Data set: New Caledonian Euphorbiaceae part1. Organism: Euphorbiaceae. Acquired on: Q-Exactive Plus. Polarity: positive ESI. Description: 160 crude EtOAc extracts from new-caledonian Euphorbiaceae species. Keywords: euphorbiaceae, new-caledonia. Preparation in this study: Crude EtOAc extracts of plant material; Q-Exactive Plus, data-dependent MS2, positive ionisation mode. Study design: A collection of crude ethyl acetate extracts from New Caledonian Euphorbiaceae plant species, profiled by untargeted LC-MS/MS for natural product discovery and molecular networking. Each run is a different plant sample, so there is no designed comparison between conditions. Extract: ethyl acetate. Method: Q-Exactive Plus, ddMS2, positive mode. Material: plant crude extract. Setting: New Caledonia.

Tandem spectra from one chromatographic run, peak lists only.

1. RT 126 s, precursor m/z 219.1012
s (over 30%): 131.0855 174.0675 189.0909 201.0910 219.1013
m (10 to 30%): 64.9278 129.0696 134.9564 141.0697 150.9509 157.0639 159.0804 169.0644 175.0747 192.9620
w (up to 10%): 61.0112 105.0704 119.0854 157.0117 159.1162 186.0670 190.0945

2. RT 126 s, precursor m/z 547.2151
s (over 30%): 63.9864 63.9902 547.2130
w (up to 10%): 89.0600 174.9326 247.2668 388.1417

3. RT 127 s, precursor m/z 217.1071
s (over 30%): 111.0443 155.0702 173.0808
m (10 to 30%): 83.0496 101.0600 217.1069
w (up to 10%): 55.0549 85.0652 87.0445 89.0238 89.0601 127.0755 129.0547 156.0735 157.0109

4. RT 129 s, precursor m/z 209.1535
s (over 30%): 109.0650
m (10 to 30%): 95.0494 99.0443 133.1011 153.0909 203.9382
w (up to 10%): 57.0705 71.0498 81.0703 93.0703 95.0857 107.0856 109.1014 110.0680 121.1014 123.0808 135.0804 151.1115 173.1322 185.9274 191.1428 209.1529

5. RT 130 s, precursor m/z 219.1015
s (over 30%): 159.0803 174.0674 189.0908 201.0907 219.1013
m (10 to 30%): 129.0699 131.0855 141.0697 157.0646 169.0645 175.0732 186.0673 190.0941 202.0942
w (up to 10%): 132.0888 142.0730 158.0723 160.0836 161.0961 170.0708 187.0712 191.1075

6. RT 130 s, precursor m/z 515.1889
s (over 30%): 515.1878
m (10 to 30%): 114.0914
w (up to 10%): 56.0826 133.0104 189.0184 208.1334 228.1590

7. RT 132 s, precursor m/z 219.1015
s (over 30%): 174.0673 189.0907 201.0907 219.1012
m (10 to 30%): 129.0697 131.0854 141.0696 157.0645 159.0802 169.0643 175.0748 186.0673
w (up to 10%): 158.0724 161.0956 170.0722 187.0743 188.0829 190.0939 191.1065

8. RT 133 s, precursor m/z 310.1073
s (over 30%): 114.0914 292.0963
m (10 to 30%): 115.0947 261.0779 293.0996
w (up to 10%): 96.0812 277.0728

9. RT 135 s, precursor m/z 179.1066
s (over 30%): 107.0858 133.1012 179.1065
m (10 to 30%): 93.0703 161.0959
w (up to 10%): 91.0547 95.0494 105.0702 109.1016 119.0857 121.0649 123.0440 123.1170 134.1042 134.9561 135.1169 137.0597 150.9509 151.1116 152.9667 157.0111 174.9845

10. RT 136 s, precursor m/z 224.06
s (over 30%): 163.0388 190.0259 208.0364 224.0632
m (10 to 30%): 162.0310 179.0337 191.0294 207.0287 209.0398
w (up to 10%): 62.0191 135.0440 164.0422 195.0651

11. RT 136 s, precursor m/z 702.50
s (over 30%): 702.4964
w (up to 10%): 64.2311

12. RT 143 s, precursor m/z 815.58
s (over 30%): 815.5815
w (up to 10%): 64.0367 64.0404
